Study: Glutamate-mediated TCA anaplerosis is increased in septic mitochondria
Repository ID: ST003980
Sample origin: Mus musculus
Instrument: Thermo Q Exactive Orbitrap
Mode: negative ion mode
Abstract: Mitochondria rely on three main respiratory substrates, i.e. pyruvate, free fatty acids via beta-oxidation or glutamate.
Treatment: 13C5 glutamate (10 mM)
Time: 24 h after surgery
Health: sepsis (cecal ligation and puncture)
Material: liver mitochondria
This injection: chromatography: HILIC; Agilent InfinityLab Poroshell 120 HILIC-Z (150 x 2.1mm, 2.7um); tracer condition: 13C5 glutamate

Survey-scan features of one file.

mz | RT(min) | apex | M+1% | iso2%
105.020 | 0.77 | 2.3e6 | - | -
88.004 | 0.77 | 1.1e6 | - | -
135.030 | 0.77 | 8.9e5 | - | -
103.004 | 0.77 | 6.8e5 | - | -
96.960 | 0.77 | 6.3e5 | - | -
102.020 | 0.77 | 5.9e5 | - | -
133.015 | 0.77 | 4.8e5 | - | -
113.000 | 0.77 | 3.6e5 | - | -
119.035 | 0.77 | 2.8e5 | - | -
130.015 | 0.77 | 2.7e5 | - | -
163.025 | 0.77 | 2.7e5 | - | -
144.031 | 0.77 | 2.5e5 | - | -
146.046 | 0.77 | 2.3e5 | - | -
161.046 | 0.79 | 4.5e5 | 7 | -
112.052 | 0.81 | 2.5e5 | - | -
179.015 | 0.84 | 2.4e6 | - | -
221.026 | 0.84 | 2.1e6 | 7 | -
164.999 | 0.84 | 4.1e5 | - | -
197.809 | 0.84 | 3.5e5 | - | -
195.812 | 0.84 | 2.9e5 | - | -
162.840 | 0.84 | 2.6e5 | - | -
160.843 | 0.86 | 2.7e5 | - | -
256.993 | 0.87 | 2.6e5 | - | -
192.994 | 0.87 | 2.1e5 | - | -
207.010 | 0.88 | 4.5e5 | 6 | -
187.011 | 0.89 | 1.4e6 | 5 | 15
202.027 | 0.89 | 1.1e6 | 15 | 7
159.015 | 0.89 | 3.0e5 | 13 | 19
176.982 | 0.89 | 2.3e5 | - | -
145.099 | 0.90 | 1.7e6 | - | -
162.036 | 0.91 | 6.2e5 | - | -
233.000 | 0.91 | 3.6e5 | - | -
156.044 | 0.91 | 2.7e5 | - | -
105.038 | 0.92 | 8.0e5 | - | -
164.031 | 0.92 | 4.3e5 | - | -
214.182 | 0.92 | 2.7e5 | - | -
204.047 | 0.92 | 2.4e5 | - | -
313.163 | 0.92 | 2.3e5 | - | -
182.042 | 0.92 | 2.2e5 | - | -
265.100 | 0.93 | 7.9e5 | 9 | -
303.169 | 0.93 | 2.6e5 | - | -
323.147 | 0.94 | 5.2e5 | 14 | -
287.174 | 0.94 | 3.4e5 | 17 | -
213.086 | 0.94 | 3.0e5 | - | -
285.106 | 0.94 | 2.6e5 | - | -
386.174 | 0.94 | 2.5e5 | - | -
184.137 | 0.95 | 2.5e6 | - | -
131.083 | 0.95 | 2.0e6 | 6 | -
227.102 | 0.95 | 1.8e6 | 9 | -
255.108 | 0.95 | 9.2e5 | - | -
127.002 | 0.95 | 9.1e5 | - | -
625.188 | 0.95 | 8.8e5 | 21 | 6
266.141 | 0.95 | 6.1e5 | - | -
266.173 | 0.95 | 5.0e5 | 12 | -
298.140 | 0.95 | 3.4e5 | 13 | -
317.184 | 0.95 | 3.3e5 | 16 | -
301.164 | 0.95 | 3.3e5 | - | -
120.067 | 0.95 | 3.1e5 | - | -
305.024 | 0.95 | 2.1e5 | - | -
173.105 | 0.96 | 3.4e6 | 7 | -
314.135 | 0.96 | 2.2e5 | - | -
140.121 | 0.97 | 1.1e6 | 5 | -
283.030 | 0.97 | 5.8e5 | 10 | 14
259.142 | 0.99 | 4.4e5 | 15 | -
345.215 | 0.99 | 3.4e5 | 17 | -
535.649 | 0.99 | 2.5e5 | 47 | -
597.153 | 0.99 | 2.2e5 | 44 | -
273.158 | 1.00 | 6.5e5 | - | -
326.171 | 1.00 | 3.6e5 | 12 | -
287.111 | 1.00 | 3.3e5 | - | -
262.105 | 1.00 | 2.0e5 | - | -
216.136 | 1.01 | 4.0e6 | 10 | -
232.131 | 1.01 | 1.7e6 | 9 | -
246.147 | 1.01 | 1.2e6 | 11 | -
244.142 | 1.01 | 1.0e6 | 11 | -
202.120 | 1.01 | 9.3e5 | 10 | -
156.991 | 1.01 | 7.0e5 | - | -
274.153 | 1.01 | 6.6e5 | - | -
183.131 | 1.01 | 3.4e5 | - | -
579.165 | 1.01 | 2.3e5 | 46 | -
359.231 | 1.01 | 2.0e5 | 19 | -
260.137 | 1.02 | 9.0e5 | 11 | -
230.127 | 1.02 | 2.9e5 | - | -
242.152 | 1.02 | 2.7e5 | - | -
303.132 | 1.02 | 2.0e5 | - | -
244.168 | 1.04 | 4.7e6 | 12 | -
166.073 | 1.04 | 1.4e6 | - | -
272.174 | 1.04 | 1.1e6 | 11 | -
287.137 | 1.04 | 2.2e5 | - | -
225.100 | 1.05 | 7.3e5 | 11 | -
184.073 | 1.05 | 4.6e5 | 8 | -
259.187 | 1.05 | 4.5e5 | - | -
333.143 | 1.05 | 2.4e5 | - | -
216.100 | 1.06 | 2.7e5 | - | -
267.147 | 1.07 | 4.4e5 | 12 | -
276.140 | 1.08 | 1.1e6 | 11 | 5
241.095 | 1.08 | 4.1e5 | - | -
246.111 | 1.08 | 4.0e5 | - | -
230.116 | 1.08 | 2.6e5 | - | -
258.183 | 1.09 | 3.8e6 | - | -
